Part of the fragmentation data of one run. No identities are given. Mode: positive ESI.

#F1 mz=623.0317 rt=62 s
peak_mz & intensity \\
289.943 & 6 \\
331.951 & 8 \\
351.959 & 7 \\
393.971 & 18 \\
413.976 & 14 \\
415.970 & 12 \\
455.990 & 15 \\
475.994 & 19 \\
477.989 & 35 \\
478.991 & 5 \\
540.007 & 91 \\
541.010 & 11 \\
558.018 & 33 \\
623.032 & 100 \\

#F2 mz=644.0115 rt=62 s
peak_mz & intensity \\
212.925 & 4 \\
258.947 & 4 \\
311.991 & 4 \\
428.820 & 6 \\
461.976 & 4 \\
479.018 & 5 \\
482.734 & 5 \\
518.002 & 4 \\
520.003 & 5 \\
540.995 & 4 \\
559.584 & 4 \\
562.014 & 5 \\
602.013 & 10 \\
644.011 & 100 \\

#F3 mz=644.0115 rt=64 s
peak_mz & intensity \\
358.112 & 3 \\
370.038 & 3 \\
412.979 & 3 \\
435.986 & 4 \\
454.877 & 3 \\
455.994 & 5 \\
459.986 & 3 \\
519.013 & 4 \\
540.001 & 3 \\
582.016 & 4 \\
597.939 & 3 \\
602.020 & 22 \\
637.973 & 4 \\
644.008 & 100 \\

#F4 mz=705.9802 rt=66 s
peak_mz & intensity \\
243.051 & 8 \\
354.004 & 7 \\
538.001 & 8 \\
543.019 & 8 \\
582.011 & 10 \\
602.022 & 44 \\
622.031 & 28 \\
635.972 & 9 \\
644.013 & 39 \\
645.017 & 14 \\
665.971 & 16 \\
677.985 & 8 \\
685.983 & 24 \\
705.982 & 100 \\

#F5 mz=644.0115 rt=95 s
peak_mz & intensity \\
185.946 & 5 \\
227.927 & 5 \\
244.111 & 6 \\
297.995 & 5 \\
303.185 & 5 \\
352.934 & 5 \\
363.929 & 6 \\
384.871 & 5 \\
418.931 & 6 \\
455.970 & 5 \\
514.959 & 6 \\
602.018 & 40 \\
603.041 & 7 \\
644.010 & 100 \\

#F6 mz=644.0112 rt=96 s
peak_mz & intensity \\
186.001 & 4 \\
227.971 & 4 \\
270.018 & 4 \\
274.930 & 4 \\
280.910 & 4 \\
311.938 & 4 \\
455.995 & 8 \\
491.065 & 4 \\
517.999 & 4 \\
562.008 & 4 \\
582.029 & 7 \\
602.026 & 26 \\
603.031 & 6 \\
644.010 & 100 \\

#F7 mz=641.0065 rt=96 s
peak_mz & intensity \\
228.132 & 9 \\
243.938 & 8 \\
309.949 & 7 \\
409.925 & 8 \\
439.137 & 7 \\
453.975 & 8 \\
521.830 & 7 \\
537.095 & 8 \\
540.011 & 10 \\
602.023 & 100 \\
603.015 & 13 \\
603.059 & 12 \\
604.018 & 14 \\
638.972 & 8 \\

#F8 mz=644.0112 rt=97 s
peak_mz & intensity \\
221.881 & 4 \\
249.081 & 3 \\
287.963 & 4 \\
297.992 & 3 \\
363.897 & 3 \\
413.259 & 3 \\
431.739 & 4 \\
455.982 & 5 \\
475.986 & 4 \\
537.116 & 4 \\
602.020 & 24 \\
617.954 & 3 \\
637.974 & 4 \\
644.009 & 100 \\

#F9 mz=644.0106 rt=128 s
peak_mz & intensity \\
207.977 & 5 \\
290.937 & 4 \\
312.935 & 4 \\
352.022 & 5 \\
352.953 & 4 \\
391.958 & 4 \\
457.008 & 4 \\
516.065 & 4 \\
540.001 & 5 \\
582.015 & 6 \\
602.022 & 35 \\
603.025 & 8 \\
638.006 & 4 \\
644.010 & 100 \\

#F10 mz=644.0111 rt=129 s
peak_mz & intensity \\
176.061 & 4 \\
286.935 & 3 \\
302.162 & 4 \\
307.002 & 4 \\
328.985 & 5 \\
391.961 & 4 \\
399.062 & 4 \\
456.017 & 4 \\
482.899 & 4 \\
582.010 & 10 \\
583.011 & 4 \\
602.018 & 34 \\
603.018 & 5 \\
644.009 & 100 \\

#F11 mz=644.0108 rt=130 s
peak_mz & intensity \\
122.000 & 4 \\
239.022 & 4 \\
267.948 & 5 \\
268.981 & 4 \\
331.954 & 5 \\
371.986 & 4 \\
393.970 & 5 \\
455.995 & 8 \\
540.006 & 6 \\
601.932 & 4 \\
602.019 & 23 \\
603.022 & 5 \\
639.958 & 5 \\
644.012 & 100 \\

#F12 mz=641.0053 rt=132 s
peak_mz & intensity \\
161.014 & 6 \\
327.997 & 9 \\
354.681 & 7 \\
385.843 & 5 \\
500.900 & 7 \\
516.388 & 6 \\
518.030 & 5 \\
538.011 & 6 \\
541.001 & 5 \\
561.998 & 7 \\
602.021 & 100 \\
603.025 & 21 \\
622.032 & 5 \\
637.984 & 9 \\

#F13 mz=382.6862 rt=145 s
peak_mz & intensity \\
167.082 & 25 \\
178.048 & 19 \\
195.074 & 18 \\
196.061 & 37 \\
215.138 & 34 \\
217.132 & 26 \\
226.151 & 11 \\
244.168 & 100 \\
245.132 & 14 \\
259.075 & 18 \\
264.133 & 14 \\
272.165 & 13 \\
277.078 & 14 \\
328.164 & 11 \\

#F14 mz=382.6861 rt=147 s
peak_mz & intensity \\
102.057 & 22 \\
147.111 & 24 \\
167.081 & 34 \\
195.074 & 27 \\
196.060 & 25 \\
213.086 & 16 \\
215.138 & 46 \\
217.131 & 28 \\
244.164 & 100 \\
245.129 & 21 \\
245.167 & 22 \\
259.078 & 21 \\
277.085 & 18 \\
341.677 & 15 \\

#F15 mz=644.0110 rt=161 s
peak_mz & intensity \\
329.961 & 7 \\
396.128 & 6 \\
518.026 & 6 \\
525.154 & 8 \\
562.035 & 7 \\
581.439 & 6 \\
582.005 & 7 \\
602.021 & 69 \\
603.026 & 13 \\
615.965 & 7 \\
620.961 & 7 \\
623.245 & 7 \\
639.964 & 10 \\
644.008 & 100 \\

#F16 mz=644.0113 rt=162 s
peak_mz & intensity \\
168.908 & 6 \\
207.990 & 7 \\
248.979 & 7 \\
324.941 & 6 \\
385.403 & 7 \\
407.001 & 6 \\
473.230 & 6 \\
518.026 & 6 \\
540.002 & 8 \\
540.043 & 5 \\
561.995 & 8 \\
602.018 & 67 \\
603.045 & 9 \\
644.013 & 100 \\

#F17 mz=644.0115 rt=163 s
peak_mz & intensity \\
194.093 & 6 \\
226.120 & 4 \\
227.131 & 4 \\
231.052 & 6 \\
327.014 & 7 \\
351.953 & 5 \\
412.043 & 6 \\
413.975 & 5 \\
472.239 & 4 \\
538.004 & 4 \\
602.025 & 47 \\
619.999 & 5 \\
637.975 & 5 \\
644.014 & 100 \\

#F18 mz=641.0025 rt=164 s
peak_mz & intensity \\
166.064 & 6 \\
187.107 & 6 \\
226.123 & 5 \\
229.117 & 6 \\
244.127 & 5 \\
245.106 & 6 \\
473.211 & 7 \\
497.274 & 6 \\
500.047 & 5 \\
524.107 & 9 \\
582.029 & 15 \\
602.026 & 100 \\
602.095 & 9 \\
603.017 & 5 \\

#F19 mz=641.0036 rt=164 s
peak_mz & intensity \\
314.171 & 5 \\
315.154 & 5 \\
352.952 & 4 \\
423.849 & 5 \\
455.178 & 5 \\
518.002 & 6 \\
525.953 & 5 \\
540.000 & 9 \\
582.014 & 15 \\
602.023 & 100 \\
603.030 & 9 \\
622.054 & 4 \\
637.974 & 6 \\
638.959 & 7 \\

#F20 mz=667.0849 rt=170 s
peak_mz & intensity \\
540.000 & 10 \\
622.030 & 100 \\
623.037 & 11 \\

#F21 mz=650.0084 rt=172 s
peak_mz & intensity \\
147.077 & 25 \\
169.137 & 15 \\
213.156 & 8 \\
217.119 & 7 \\
221.041 & 6 \\
244.128 & 100 \\
245.125 & 8 \\
310.213 & 12 \\
409.282 & 7 \\
582.016 & 8 \\
602.038 & 20 \\
622.013 & 6 \\
622.047 & 7 \\
640.004 & 6 \\

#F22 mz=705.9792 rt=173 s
peak_mz & intensity \\
218.144 & 7 \\
376.169 & 9 \\
394.020 & 8 \\
428.204 & 12 \\
468.793 & 9 \\
521.707 & 7 \\
587.082 & 8 \\
602.020 & 14 \\
622.034 & 16 \\
644.012 & 100 \\
645.000 & 24 \\
689.096 & 8 \\
704.364 & 11 \\
705.977 & 58 \\

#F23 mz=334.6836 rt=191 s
peak_mz & intensity \\
125.069 & 15 \\
149.073 & 12 \\
156.101 & 23 \\
167.085 & 27 \\
195.076 & 21 \\
201.123 & 100 \\
210.914 & 12 \\
212.100 & 35 \\
213.109 & 18 \\
229.156 & 51 \\
240.099 & 11 \\
263.136 & 10 \\
267.015 & 10 \\
309.149 & 20 \\

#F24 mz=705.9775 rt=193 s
peak_mz & intensity \\
167.154 & 9 \\
183.076 & 9 \\
186.001 & 10 \\
302.141 & 10 \\
488.105 & 10 \\
571.822 & 11 \\
602.028 & 27 \\
622.036 & 20 \\
623.040 & 11 \\
644.012 & 100 \\
644.976 & 9 \\
645.019 & 13 \\
703.831 & 11 \\
705.979 & 69 \\

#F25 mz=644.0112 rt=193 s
peak_mz & intensity \\
183.148 & 7 \\
307.998 & 6 \\
310.976 & 7 \\
356.127 & 13 \\
441.209 & 7 \\
457.010 & 6 \\
562.015 & 9 \\
574.215 & 7 \\
582.014 & 14 \\
602.024 & 67 \\
603.020 & 15 \\
619.973 & 8 \\
637.982 & 8 \\
644.014 & 100 \\

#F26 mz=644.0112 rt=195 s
peak_mz & intensity \\
244.176 & 7 \\
302.180 & 7 \\
314.900 & 7 \\
344.842 & 6 \\
398.176 & 7 \\
439.022 & 7 \\
468.181 & 6 \\
493.915 & 9 \\
518.012 & 7 \\
582.005 & 13 \\
602.018 & 55 \\
603.016 & 9 \\
637.970 & 7 \\
644.015 & 100 \\

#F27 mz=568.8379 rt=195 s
peak_mz & intensity \\
129.103 & 5 \\
133.062 & 3 \\
212.101 & 4 \\
213.086 & 13 \\
226.117 & 11 \\
230.113 & 100 \\
231.119 & 7 \\
339.201 & 8 \\
468.244 & 20 \\
469.240 & 5 \\
567.309 & 3 \\

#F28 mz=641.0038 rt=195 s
peak_mz & intensity \\
152.067 & 7 \\
228.962 & 8 \\
300.984 & 8 \\
378.121 & 8 \\
449.002 & 7 \\
455.985 & 12 \\
482.812 & 8 \\
558.198 & 8 \\
602.019 & 100 \\
603.036 & 18 \\
604.042 & 8 \\
625.254 & 7 \\
635.620 & 7 \\
641.004 & 11 \\

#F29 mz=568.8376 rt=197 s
peak_mz & intensity \\
198.128 & 7 \\
213.087 & 17 \\
226.118 & 15 \\
230.114 & 100 \\
231.114 & 6 \\
244.150 & 5 \\
255.064 & 5 \\
262.140 & 5 \\
339.198 & 7 \\
354.203 & 5 \\
356.219 & 9 \\
359.195 & 11 \\
468.248 & 10 \\
469.244 & 8 \\

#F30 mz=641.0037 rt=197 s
peak_mz & intensity \\
229.161 & 17 \\
320.996 & 9 \\
338.001 & 10 \\
375.045 & 11 \\
540.025 & 15 \\
562.007 & 12 \\
582.018 & 36 \\
583.014 & 11 \\
601.927 & 12 \\
602.022 & 100 \\
602.105 & 10 \\
603.026 & 12 \\
637.996 & 10 \\
639.300 & 9 \\

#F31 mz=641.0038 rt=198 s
peak_mz & intensity \\
217.131 & 5 \\
225.089 & 6 \\
229.167 & 6 \\
245.128 & 6 \\
402.973 & 6 \\
475.659 & 5 \\
477.984 & 6 \\
525.707 & 6 \\
540.017 & 12 \\
582.009 & 7 \\
602.021 & 100 \\
626.277 & 6 \\
639.325 & 6 \\
641.003 & 14 \\

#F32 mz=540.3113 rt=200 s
peak_mz & intensity \\
155.115 & 19 \\
183.115 & 10 \\
183.151 & 8 \\
200.141 & 62 \\
215.138 & 100 \\
216.146 & 22 \\
228.132 & 13 \\
310.177 & 6 \\
329.215 & 10 \\
391.239 & 8 \\
409.239 & 7 \\
426.262 & 8 \\
440.247 & 8 \\
537.300 & 15 \\

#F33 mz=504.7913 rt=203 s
peak_mz & intensity \\
199.126 & 15 \\
213.088 & 41 \\
214.158 & 22 \\
226.118 & 51 \\
227.116 & 19 \\
230.114 & 100 \\
231.116 & 24 \\
243.136 & 16 \\
325.186 & 21 \\
339.202 & 24 \\
340.203 & 13 \\
438.273 & 24 \\
440.250 & 17 \\
468.249 & 36 \\

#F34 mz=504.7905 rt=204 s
peak_mz & intensity \\
169.133 & 15 \\
197.127 & 20 \\
198.120 & 26 \\
213.086 & 36 \\
226.120 & 48 \\
227.120 & 18 \\
230.114 & 100 \\
231.119 & 19 \\
242.147 & 16 \\
274.129 & 13 \\
339.204 & 33 \\
371.199 & 20 \\
438.262 & 16 \\
468.244 & 54 \\

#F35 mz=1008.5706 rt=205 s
peak_mz & intensity \\
265.108 & 12 \\
438.287 & 9 \\
468.253 & 13 \\
567.306 & 24 \\
568.330 & 16 \\
582.328 & 10 \\
680.395 & 61 \\
681.406 & 23 \\
751.472 & 10 \\
779.464 & 100 \\
780.465 & 34 \\
781.468 & 9 \\
813.506 & 10 \\
1008.573 & 73 \\

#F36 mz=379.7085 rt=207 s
peak_mz & intensity \\
102.057 & 29 \\
169.132 & 12 \\
171.109 & 15 \\
183.111 & 23 \\
199.107 & 38 \\
217.134 & 100 \\
218.137 & 14 \\
227.105 & 36 \\
229.121 & 23 \\
245.130 & 60 \\
268.166 & 18 \\
326.173 & 12 \\
344.189 & 38 \\
374.175 & 11 \\

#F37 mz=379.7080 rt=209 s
peak_mz & intensity \\
118.086 & 18 \\
169.097 & 12 \\
169.135 & 23 \\
171.112 & 11 \\
199.107 & 25 \\
217.134 & 100 \\
218.136 & 14 \\
227.102 & 35 \\
245.129 & 51 \\
246.129 & 22 \\
268.165 & 46 \\
316.167 & 15 \\
326.173 & 17 \\
344.179 & 34 \\

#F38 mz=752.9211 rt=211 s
peak_mz & intensity \\
215.139 & 100 \\
216.139 & 10 \\
226.121 & 14 \\
316.184 & 10 \\
340.162 & 21 \\
453.250 & 28 \\
540.296 & 9 \\
618.315 & 9 \\
622.031 & 22 \\
636.361 & 16 \\
638.350 & 29 \\
639.366 & 13 \\
653.364 & 56 \\
654.366 & 21 \\

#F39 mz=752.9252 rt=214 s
peak_mz & intensity \\
129.052 & 15 \\
173.129 & 16 \\
215.141 & 100 \\
316.187 & 27 \\
340.156 & 26 \\
453.248 & 30 \\
454.251 & 17 \\
620.335 & 15 \\
635.349 & 20 \\
638.349 & 38 \\
639.348 & 16 \\
643.997 & 15 \\
653.359 & 72 \\
654.361 & 16 \\

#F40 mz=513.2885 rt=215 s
peak_mz & intensity \\
171.148 & 39 \\
172.154 & 14 \\
199.144 & 22 \\
209.098 & 27 \\
217.135 & 23 \\
245.117 & 100 \\
246.125 & 23 \\
342.178 & 19 \\
427.275 & 24 \\
428.275 & 21 \\
455.270 & 27 \\
456.278 & 18 \\
472.299 & 17 \\
473.307 & 18 \\

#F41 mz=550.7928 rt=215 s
peak_mz & intensity \\
136.075 & 21 \\
155.088 & 19 \\
211.146 & 14 \\
213.081 & 14 \\
217.136 & 12 \\
230.112 & 100 \\
235.144 & 33 \\
240.167 & 13 \\
263.143 & 22 \\
337.224 & 49 \\
365.216 & 28 \\
399.195 & 15 \\
425.150 & 13 \\
493.996 & 22 \\

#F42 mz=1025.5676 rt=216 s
peak_mz & intensity \\
199.144 & 14 \\
356.147 & 6 \\
455.261 & 18 \\
488.272 & 7 \\
555.335 & 8 \\
583.319 & 31 \\
584.324 & 31 \\
781.471 & 32 \\
782.457 & 21 \\
783.461 & 7 \\
827.431 & 100 \\
828.430 & 59 \\
829.440 & 12 \\
1025.562 & 46 \\

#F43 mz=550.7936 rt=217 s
peak_mz & intensity \\
133.061 & 8 \\
136.075 & 19 \\
183.147 & 10 \\
213.086 & 14 \\
217.137 & 9 \\
230.112 & 100 \\
231.112 & 7 \\
235.145 & 12 \\
245.129 & 13 \\
263.141 & 7 \\
337.223 & 39 \\
338.228 & 10 \\
365.221 & 28 \\
399.198 & 9 \\

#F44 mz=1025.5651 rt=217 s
peak_mz & intensity \\
245.121 & 9 \\
342.182 & 10 \\
455.270 & 9 \\
486.270 & 7 \\
583.323 & 44 \\
584.328 & 14 \\
653.410 & 7 \\
781.461 & 35 \\
782.469 & 21 \\
783.467 & 7 \\
827.427 & 100 \\
828.430 & 47 \\
829.423 & 9 \\
1025.561 & 51 \\

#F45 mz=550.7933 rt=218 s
peak_mz & intensity \\
136.075 & 16 \\
155.080 & 13 \\
183.150 & 28 \\
213.085 & 21 \\
217.132 & 12 \\
230.114 & 100 \\
231.116 & 22 \\
235.143 & 17 \\
245.126 & 13 \\
252.134 & 18 \\
263.137 & 14 \\
337.223 & 42 \\
365.220 & 30 \\
366.220 & 11 \\

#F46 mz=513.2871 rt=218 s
peak_mz & intensity \\
120.082 & 12 \\
131.116 & 7 \\
171.150 & 18 \\
172.151 & 8 \\
195.113 & 11 \\
217.131 & 15 \\
245.114 & 100 \\
246.121 & 7 \\
342.181 & 27 \\
427.280 & 9 \\
455.264 & 29 \\
456.270 & 11 \\
472.292 & 8 \\
486.276 & 9 \\

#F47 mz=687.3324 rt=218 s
peak_mz & intensity \\
183.151 & 10 \\
189.082 & 14 \\
217.083 & 29 \\
229.152 & 100 \\
309.144 & 11 \\
343.199 & 13 \\
423.228 & 12 \\
440.255 & 32 \\
441.238 & 17 \\
534.221 & 18 \\
575.250 & 11 \\
576.219 & 10 \\
622.045 & 12 \\
623.047 & 30 \\

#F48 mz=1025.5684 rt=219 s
peak_mz & intensity \\
239.129 & 10 \\
342.188 & 11 \\
359.206 & 14 \\
373.178 & 22 \\
455.260 & 23 \\
555.331 & 12 \\
583.341 & 33 \\
584.308 & 10 \\
653.395 & 13 \\
781.463 & 43 \\
782.470 & 35 \\
827.427 & 100 \\
828.438 & 59 \\
829.442 & 22 \\

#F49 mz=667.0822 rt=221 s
peak_mz & intensity \\
540.006 & 11 \\
622.031 & 100 \\
623.032 & 21 \\

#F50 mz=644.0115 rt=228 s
peak_mz & intensity \\
211.148 & 12 \\
296.820 & 9 \\
308.992 & 10 \\
332.997 & 9 \\
357.964 & 10 \\
438.873 & 9 \\
477.986 & 10 \\
522.316 & 8 \\
532.311 & 9 \\
582.015 & 22 \\
602.020 & 70 \\
603.058 & 9 \\
619.981 & 10 \\
644.013 & 100 \\

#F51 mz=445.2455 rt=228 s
peak_mz & intensity \\
120.087 & 16 \\
136.074 & 87 \\
137.079 & 15 \\
217.135 & 24 \\
218.135 & 25 \\
229.153 & 100 \\
230.156 & 26 \\
235.145 & 42 \\
245.132 & 35 \\
252.136 & 15 \\
263.135 & 18 \\
286.177 & 28 \\
383.227 & 58 \\
399.195 & 30 \\

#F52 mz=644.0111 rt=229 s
peak_mz & intensity \\
245.118 & 6 \\
321.162 & 6 \\
339.999 & 7 \\
372.973 & 6 \\
394.986 & 6 \\
410.294 & 6 \\
492.230 & 6 \\
562.023 & 8 \\
581.999 & 6 \\
598.960 & 6 \\
602.023 & 53 \\
603.022 & 10 \\
623.977 & 7 \\
644.010 & 100 \\

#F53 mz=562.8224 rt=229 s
peak_mz & intensity \\
171.148 & 56 \\
199.106 & 53 \\
199.141 & 25 \\
217.131 & 26 \\
227.102 & 54 \\
229.119 & 31 \\
245.124 & 31 \\
292.164 & 26 \\
342.181 & 51 \\
344.181 & 100 \\
345.183 & 34 \\
455.265 & 56 \\
472.295 & 27 \\
555.332 & 25 \\

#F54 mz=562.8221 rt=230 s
peak_mz & intensity \\
120.080 & 18 \\
171.149 & 43 \\
199.107 & 42 \\
217.138 & 27 \\
227.101 & 44 \\
229.117 & 24 \\
245.127 & 25 \\
342.185 & 43 \\
344.181 & 100 \\
345.188 & 27 \\
427.269 & 32 \\
455.263 & 65 \\
472.291 & 39 \\
486.268 & 18 \\

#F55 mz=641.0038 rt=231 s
peak_mz & intensity \\
160.037 & 9 \\
289.196 & 8 \\
314.951 & 7 \\
385.813 & 9 \\
408.871 & 8 \\
454.059 & 7 \\
456.003 & 7 \\
468.451 & 7 \\
518.000 & 16 \\
538.020 & 10 \\
602.021 & 100 \\
603.019 & 9 \\
637.976 & 8 \\
640.996 & 31 \\

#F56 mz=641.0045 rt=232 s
peak_mz & intensity \\
259.085 & 5 \\
307.007 & 5 \\
342.240 & 7 \\
349.007 & 6 \\
354.998 & 6 \\
470.794 & 5 \\
511.960 & 5 \\
520.950 & 5 \\
540.013 & 11 \\
601.956 & 5 \\
602.028 & 100 \\
603.021 & 32 \\
631.243 & 5 \\
641.008 & 13 \\

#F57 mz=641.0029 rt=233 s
peak_mz & intensity \\
155.083 & 5 \\
183.155 & 5 \\
211.060 & 5 \\
245.197 & 5 \\
246.877 & 6 \\
292.045 & 5 \\
302.150 & 6 \\
479.841 & 6 \\
562.010 & 5 \\
582.020 & 8 \\
591.008 & 5 \\
602.021 & 100 \\
603.017 & 14 \\
641.004 & 20 \\

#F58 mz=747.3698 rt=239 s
peak_mz & intensity \\
129.053 & 35 \\
211.142 & 8 \\
231.111 & 7 \\
233.128 & 100 \\
261.125 & 42 \\
344.195 & 10 \\
372.190 & 9 \\
373.187 & 8 \\
376.189 & 42 \\
604.317 & 10 \\
622.027 & 10 \\
633.306 & 7 \\
644.018 & 8 \\
677.979 & 10 \\

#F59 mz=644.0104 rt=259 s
peak_mz & intensity \\
229.982 & 6 \\
249.985 & 7 \\
267.091 & 6 \\
309.128 & 9 \\
329.002 & 9 \\
364.172 & 6 \\
457.068 & 7 \\
499.957 & 6 \\
518.008 & 9 \\
582.041 & 6 \\
596.937 & 6 \\
602.024 & 56 \\
604.011 & 8 \\
644.011 & 100 \\

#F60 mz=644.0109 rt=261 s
peak_mz & intensity \\
135.079 & 8 \\
143.067 & 6 \\
173.096 & 6 \\
195.113 & 6 \\
199.101 & 6 \\
209.117 & 12 \\
418.867 & 7 \\
488.742 & 6 \\
518.011 & 6 \\
602.018 & 36 \\
602.071 & 8 \\
603.024 & 8 \\
637.965 & 7 \\
644.015 & 100 \\

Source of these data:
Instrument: maXis
Study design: Deconstruction of a lab-maintained Atta texana fungus garden into maple leaves, garden layers (top to bottom) and trash sections to map molecular changes as plant substrate is predigested. Extracts were profiled by LC-MS/MS.
Method: maXis Q-TOF, C18, positive ESI
Run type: blank
Study: 3DAtta texana fungus garden
Keywords: Atta texana, Fungus-growing Atta texana
MassIVE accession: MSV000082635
